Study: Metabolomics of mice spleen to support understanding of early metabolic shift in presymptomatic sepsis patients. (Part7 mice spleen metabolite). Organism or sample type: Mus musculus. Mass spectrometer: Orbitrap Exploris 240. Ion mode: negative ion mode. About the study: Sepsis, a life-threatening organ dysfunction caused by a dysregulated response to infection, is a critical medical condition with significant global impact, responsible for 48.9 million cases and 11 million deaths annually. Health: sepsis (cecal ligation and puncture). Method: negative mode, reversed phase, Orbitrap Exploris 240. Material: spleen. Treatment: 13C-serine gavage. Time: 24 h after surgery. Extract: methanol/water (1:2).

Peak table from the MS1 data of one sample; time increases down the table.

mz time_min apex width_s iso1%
189.940 1.16 3.6e5 4 -
246.146 1.16 3.3e5 4 -
142.944 1.16 2.4e5 5 -
343.093 1.16 2.2e5 3 -
221.926 1.16 1.9e5 4 -
177.913 1.16 1.8e5 3 -
221.903 1.16 1.6e5 4 -
366.109 1.16 1.3e5 3 -
158.931 1.16 1.1e5 5 -
166.018 1.17 1.9e5 2 -
245.089 1.17 1.6e5 3 -
211.084 1.17 1.2e5 3 -
181.029 1.17 1.2e5 3 -
85.947 1.17 1.1e5 5 -
274.974 1.17 9.9e4 3 -
299.919 1.17 8.6e4 3 -
233.971 1.17 7.8e4 3 -
248.922 1.17 7.3e4 3 -
127.051 1.18 3.3e5 4 -
248.108 1.18 1.3e5 3 -
258.979 1.19 4.5e5 3 -
101.072 1.19 3.8e5 3 -
178.083 1.19 3.5e5 3 -
316.001 1.19 2.9e5 3 -
113.072 1.19 2.5e5 3 -
269.995 1.19 1.7e5 2 -
176.070 1.19 1.6e5 2 -
217.976 1.19 9.9e4 3 -
255.110 1.20 3.2e5 3 -
156.078 1.20 2.5e5 3 -
184.073 1.20 2.1e5 3 -
355.136 1.20 1.9e5 2 -
298.115 1.20 1.5e5 2 -
124.991 1.20 1.4e5 4 -
181.072 1.20 1.2e5 5 -
222.072 1.20 1.1e5 3 -
359.138 1.20 9.6e4 3 -
163.025 1.20 9.5e4 4 -
273.029 1.20 7.6e4 4 -
295.065 1.20 7.4e4 4 -
151.077 1.22 3.9e5 3 -
154.015 1.22 1.6e5 4 -
282.121 1.22 1.5e5 3 -
133.014 1.22 1.2e5 8 -
161.046 1.22 9.2e4 8 -
211.001 1.22 8.2e4 5 -
374.077 1.22 7.8e4 2 -
251.079 1.22 6.8e4 3 -
367.105 1.23 5.1e5 5 21
89.024 1.23 4.5e5 8 -
286.974 1.23 4.5e5 3 14
245.971 1.23 3.0e5 3 -
347.019 1.23 2.8e5 3 -
403.149 1.23 2.8e5 3 -
363.122 1.23 2.3e5 3 -
152.996 1.23 1.8e5 3 -
353.090 1.23 1.2e5 2 -
253.050 1.23 1.0e5 2 -
147.043 1.23 7.8e4 3 -
187.954 1.23 6.8e4 3 -
135.030 1.24 5.4e5 4 -
259.105 1.24 2.9e5 5 -
393.132 1.24 2.3e5 3 -
323.079 1.24 2.0e5 3 -
217.048 1.24 2.0e5 4 -
224.804 1.24 1.8e5 3 -
346.011 1.24 1.4e5 3 -
226.802 1.24 1.2e5 3 -
208.093 1.24 7.9e4 3 -
369.122 1.24 7.5e4 3 -
268.105 1.24 7.3e4 6 -
219.047 1.24 7.2e4 4 -
260.137 1.25 3.3e5 3 -
275.054 1.25 2.8e5 3 -
235.942 1.25 1.8e5 4 -
239.077 1.25 1.2e5 3 -
277.051 1.25 8.5e4 2 -
288.132 1.25 8.4e4 3 -
229.047 1.26 5.2e5 3 9
397.116 1.26 2.3e5 3 -
283.105 1.26 1.6e5 3 -
427.127 1.26 1.1e5 3 -
353.070 1.26 1.1e5 3 -
415.157 1.26 7.9e4 3 -
209.909 1.26 7.3e4 3 -
118.993 1.26 7.1e4 27 -
260.941 1.26 7.0e4 2 -
89.024 1.27 5.6e5 3 -
323.060 1.27 5.3e5 4 12
209.067 1.27 3.9e5 3 10
194.103 1.27 3.2e5 3 -
247.041 1.27 2.4e5 3 -
88.040 1.27 2.2e5 3 -
119.035 1.27 2.2e5 7 -
159.078 1.27 1.6e5 2 -
101.024 1.27 1.5e5 8 -
300.076 1.27 1.2e5 3 -
287.148 1.27 1.1e5 3 -
71.014 1.27 1.1e5 6 -
385.147 1.27 9.9e4 4 -
185.057 1.27 9.8e4 3 -
230.126 1.28 3.2e5 3 -
308.099 1.28 2.9e5 4 16
157.872 1.28 2.1e5 3 -
303.921 1.29 3.6e5 3 -
155.874 1.29 2.7e5 4 -
267.944 1.29 2.6e5 3 -
350.070 1.29 2.6e5 3 -
305.918 1.29 2.5e5 3 -
236.078 1.29 1.7e5 3 13
244.877 1.29 1.5e5 4 -
246.874 1.29 1.0e5 4 -
116.035 1.29 1.0e5 3 -
157.845 1.29 8.7e4 4 -
269.941 1.29 8.7e4 3 -
174.088 1.29 7.3e4 3 -
234.056 1.29 7.0e4 3 -
272.054 1.30 4.6e5 3 12
215.869 1.30 2.2e5 4 -
125.873 1.30 2.2e5 3 -
197.808 1.30 2.0e5 3 -
333.932 1.30 1.9e5 3 -
195.811 1.30 1.6e5 3 -
217.866 1.30 1.5e5 3 -
207.045 1.30 1.5e5 3 -
205.840 1.30 1.5e5 3 -
127.870 1.30 1.3e5 4 -
207.837 1.30 1.3e5 3 -
329.948 1.30 1.1e5 3 -
335.929 1.30 1.1e5 3 -
255.822 1.30 1.1e5 3 -
219.846 1.30 1.0e5 3 -
257.819 1.30 9.4e4 3 -
183.848 1.30 9.2e4 3 -
293.971 1.30 9.0e4 3 -
293.013 1.30 8.7e4 3 -
126.881 1.30 8.7e4 3 -
199.805 1.30 8.5e4 3 -
137.899 1.30 8.5e4 3 -
221.843 1.30 7.8e4 3 -
214.997 1.30 7.7e4 3 -
297.955 1.30 7.6e4 3 -
185.845 1.30 7.4e4 3 -
331.946 1.30 7.4e4 2 -
128.878 1.30 6.7e4 3 -
158.847 1.30 6.1e4 3 -
339.898 1.30 6.1e4 2 -
89.024 1.31 3.7e5 7 -
237.934 1.31 1.8e5 2 -
242.079 1.31 1.8e5 3 -
308.971 1.31 6.6e4 3 -
275.908 1.33 3.0e5 5 -
257.072 1.33 2.5e5 3 13
149.046 1.33 8.8e4 4 -
271.924 1.33 6.7e4 3 -
344.948 1.33 6.1e4 4 -
396.163 1.34 2.5e5 3 -
220.083 1.34 2.0e5 4 13
274.919 1.34 1.9e5 3 -
266.088 1.34 1.8e5 3 -
377.049 1.34 1.8e5 3 -
279.945 1.34 1.5e5 2 -
423.963 1.34 1.3e5 3 -
152.996 1.34 1.1e5 3 -
366.152 1.34 1.1e5 3 -
254.986 1.34 1.0e5 4 -
384.003 1.34 8.4e4 2 -
310.896 1.34 8.0e4 3 -
269.927 1.34 7.7e4 3 -
316.025 1.34 7.2e4 5 -
422.107 1.35 4.5e5 3 19
345.864 1.35 2.7e5 3 9
459.940 1.35 1.7e5 3 -
110.976 1.35 1.3e5 2 -
284.947 1.35 1.3e5 3 -
283.939 1.35 1.3e5 5 -
299.937 1.35 1.2e5 4 -
313.881 1.35 9.0e4 3 -
263.961 1.35 8.3e4 4 -
369.898 1.35 6.7e4 3 -
299.920 1.35 6.4e4 5 -
301.935 1.35 6.4e4 6 -
368.059 1.36 3.9e5 3 14
116.929 1.36 1.9e5 11 -
170.941 1.36 1.3e5 55 -
215.905 1.37 3.2e5 3 -
225.897 1.37 3.0e5 7 -
274.152 1.37 2.2e5 3 16
288.132 1.37 2.1e5 3 -
179.928 1.37 2.0e5 3 -
157.037 1.37 1.6e5 3 -
189.957 1.37 1.2e5 3 -
270.121 1.37 1.0e5 3 -
170.833 1.37 7.2e4 9 -
274.859 1.37 6.2e4 9 -
132.868 1.38 5.2e5 9 -
134.865 1.38 4.1e5 9 -
215.160 1.38 3.5e5 3 8
152.120 1.38 1.7e5 3 -
323.982 1.38 1.3e5 3 -
289.116 1.38 1.3e5 3 -
126.881 1.38 1.2e5 4 -
334.011 1.38 1.0e5 3 -
170.871 1.38 1.0e5 5 -
128.878 1.38 7.4e4 6 -
136.910 1.38 7.0e4 5 -
205.053 1.38 7.0e4 2 -
349.868 1.38 6.7e4 4 -
273.121 1.39 5.1e5 3 11
105.019 1.39 3.9e5 3 -
313.953 1.39 3.2e5 3 13
206.103 1.39 2.7e5 3 -
146.082 1.39 1.5e5 3 -
339.838 1.39 1.4e5 6 17
183.848 1.39 8.5e4 5 -
187.861 1.39 7.5e4 4 -
215.067 1.40 2.2e5 3 9
135.902 1.42 2.6e5 7 -
259.023 1.42 8.8e4 4 -
221.843 1.42 6.3e4 5 -
343.995 1.43 1.7e5 4 14
348.859 1.43 1.5e5 10 -
304.870 1.43 1.5e5 10 -
227.895 1.43 1.5e5 7 -
321.966 1.43 1.2e5 3 -
131.046 1.43 1.1e5 3 -
197.902 1.43 9.2e4 7 -
225.055 1.43 8.0e4 2 -
75.009 1.43 6.6e4 7 -
111.020 1.44 5.6e5 3 -
243.062 1.44 9.7e4 4 -
345.178 1.44 6.7e4 3 -
389.168 1.45 3.8e5 3 17
304.000 1.45 2.2e5 5 8
285.940 1.45 1.2e5 4 -
207.045 1.45 1.2e5 3 -
168.030 1.45 8.8e4 3 -
416.064 1.45 8.5e4 3 -
88.040 1.46 4.0e5 3 -
89.024 1.46 3.1e5 5 4
115.088 1.46 2.6e5 3 -
160.062 1.46 2.5e5 3 -
351.105 1.46 2.3e5 3 -
173.009 1.46 2.2e5 4 7
300.006 1.46 1.9e5 3 -
408.051 1.46 1.8e5 3 -
333.094 1.46 1.4e5 3 -
259.003 1.46 1.2e5 3 -
191.020 1.46 1.0e5 4 -
257.995 1.46 1.0e5 4 -
276.114 1.46 9.0e4 3 -
274.105 1.47 4.2e5 3 -
283.079 1.47 3.2e5 3 11
260.089 1.47 3.1e5 3 -
220.083 1.47 2.7e5 3 11
328.037 1.47 2.6e5 3 -
373.058 1.47 2.1e5 3 -
87.009 1.47 1.8e5 3 -
308.099 1.47 1.7e5 3 -
119.035 1.47 1.7e5 3 -
259.986 1.47 1.6e5 3 -
417.918 1.47 1.4e5 3 -
266.088 1.47 1.2e5 3 -
374.042 1.47 1.1e5 3 -
267.994 1.47 1.0e5 3 -
214.989 1.47 8.1e4 3 -
248.974 1.47 7.8e4 3 -
388.058 1.47 7.4e4 3 -
101.024 1.47 6.7e4 3 -
283.943 1.48 1.9e5 5 -
293.971 1.48 1.8e5 4 10
239.930 1.48 8.6e4 4 -
308.971 1.48 8.2e4 3 -
249.957 1.48 6.6e4 3 -
162.839 1.49 3.2e5 3 -
160.842 1.49 3.0e5 3 -
565.048 1.49 1.7e5 5 20
164.836 1.49 1.1e5 3 -
319.000 1.49 6.8e4 4 -
187.861 1.49 6.2e4 3 -
217.866 1.51 5.2e5 3 -
127.870 1.51 4.7e5 3 -
207.837 1.51 3.2e5 3 -
205.840 1.51 3.2e5 3 -
137.899 1.51 2.9e5 3 -
197.902 1.51 2.7e5 3 -
273.910 1.51 2.7e5 3 -
237.934 1.51 1.9e5 3 -
344.947 1.51 1.9e5 3 -
219.846 1.51 1.6e5 3 -
275.908 1.51 1.6e5 3 -
197.808 1.51 1.5e5 3 -
161.850 1.51 1.4e5 3 -
163.847 1.51 1.3e5 3 -
346.944 1.51 1.2e5 3 -
209.834 1.51 1.2e5 3 -
221.843 1.51 1.1e5 3 -
187.874 1.51 1.1e5 3 -
255.822 1.51 1.0e5 3 -
354.976 1.51 1.0e5 3 -
195.811 1.51 1.0e5 3 -
219.863 1.51 9.1e4 3 -
123.902 1.51 9.0e4 3 -
257.819 1.51 9.0e4 3 -
129.867 1.51 8.1e4 3 -
170.871 1.51 8.0e4 3 -
153.913 1.51 7.5e4 3 -
170.833 1.51 6.5e4 3 -
199.805 1.51 6.4e4 3 -
155.874 1.52 4.4e5 5 -
157.872 1.52 3.1e5 4 -
183.848 1.52 1.5e5 3 -
229.874 1.52 1.4e5 3 -
238.875 1.52 1.3e5 2 -
126.881 1.52 1.0e5 3 -
199.899 1.52 9.8e4 3 -
180.900 1.52 9.4e4 4 -
185.845 1.52 9.4e4 3 -
248.904 1.52 8.8e4 2 -
148.879 1.52 8.8e4 3 -
239.903 1.52 8.3e4 5 -
179.936 1.52 7.9e4 5 -
256.955 1.52 7.7e4 3 -
136.910 1.52 7.5e4 3 -
336.859 1.52 7.4e4 3 -
159.869 1.52 6.8e4 3 -
445.053 1.53 4.5e5 3 -
173.926 1.53 7.2e4 6 -
185.057 1.54 5.6e5 2 -
233.078 1.54 5.2e5 2 -
533.106 1.54 4.9e5 2 -
130.062 1.54 2.9e5 2 -
192.034 1.54 2.8e5 2 -
232.931 1.54 2.7e5 3 -
100.934 1.54 2.2e5 5 -
302.055 1.54 1.9e5 2 -
258.075 1.54 1.9e5 3 -
222.098 1.54 1.9e5 3 -
157.931 1.54 1.7e5 2 -
102.934 1.54 8.5e4 32 -
186.934 1.54 8.3e4 3 -
144.923 1.54 7.3e4 6 -
271.105 1.54 7.0e4 3 -
160.062 1.54 6.2e4 3 -
128.035 1.55 4.3e5 3 -
89.024 1.55 4.1e5 9 -
229.048 1.55 3.6e5 3 -
71.014 1.55 3.5e5 4 -
365.066 1.55 3.4e5 2 -
260.089 1.55 3.2e5 3 -
248.071 1.55 3.1e5 4 -
279.036 1.55 3.0e5 2 -
246.110 1.55 2.2e5 3 -
175.025 1.55 2.1e5 3 -
188.941 1.55 2.0e5 3 -
229.937 1.55 1.6e5 3 -
162.982 1.55 1.5e5 7 -
143.952 1.55 1.3e5 3 -
146.046 1.55 1.2e5 3 -
185.947 1.55 1.2e5 3 -
83.014 1.55 1.2e5 3 -
185.022 1.55 1.0e5 3 -
141.936 1.55 7.4e4 3 -
242.151 1.55 7.4e4 2 -
377.049 1.55 7.3e4 2 -
189.940 1.55 6.9e4 3 -
287.002 1.56 5.6e5 4 13
102.949 1.56 2.8e5 5 -
85.030 1.56 2.7e5 3 -
103.004 1.56 1.9e5 3 -
236.005 1.56 1.8e5 3 -
219.015 1.56 1.7e5 3 -
355.009 1.56 1.6e5 3 -
331.948 1.56 1.6e5 3 19
383.047 1.56 1.6e5 3 -
237.025 1.56 1.0e5 3 -
145.014 1.56 6.3e4 3 -
435.958 1.57 1.5e5 2 -
290.088 1.57 1.2e5 3 -
335.942 1.57 9.4e4 7 -
353.056 1.57 9.3e4 2 -
358.045 1.58 5.1e5 3 14
289.937 1.58 1.3e5 9 -
306.989 1.58 6.4e4 5 -
315.885 1.60 3.5e5 8 7
115.004 1.60 2.4e5 4 -
221.902 1.61 8.6e4 3 -
125.018 1.61 6.2e4 3 -
125.873 1.62 2.5e5 3 -
329.008 1.62 8.4e4 4 -
221.060 1.62 7.1e4 3 -
339.838 1.63 8.2e4 6 20
350.109 1.63 6.1e4 4 -
325.913 1.65 1.1e5 12 -
279.908 1.65 1.0e5 11 -
257.819 1.65 8.1e4 12 -
533.222 1.67 2.6e5 3 25
317.937 1.67 8.2e4 2 -
249.055 1.68 8.4e4 4 -
255.822 1.69 7.9e4 11 -
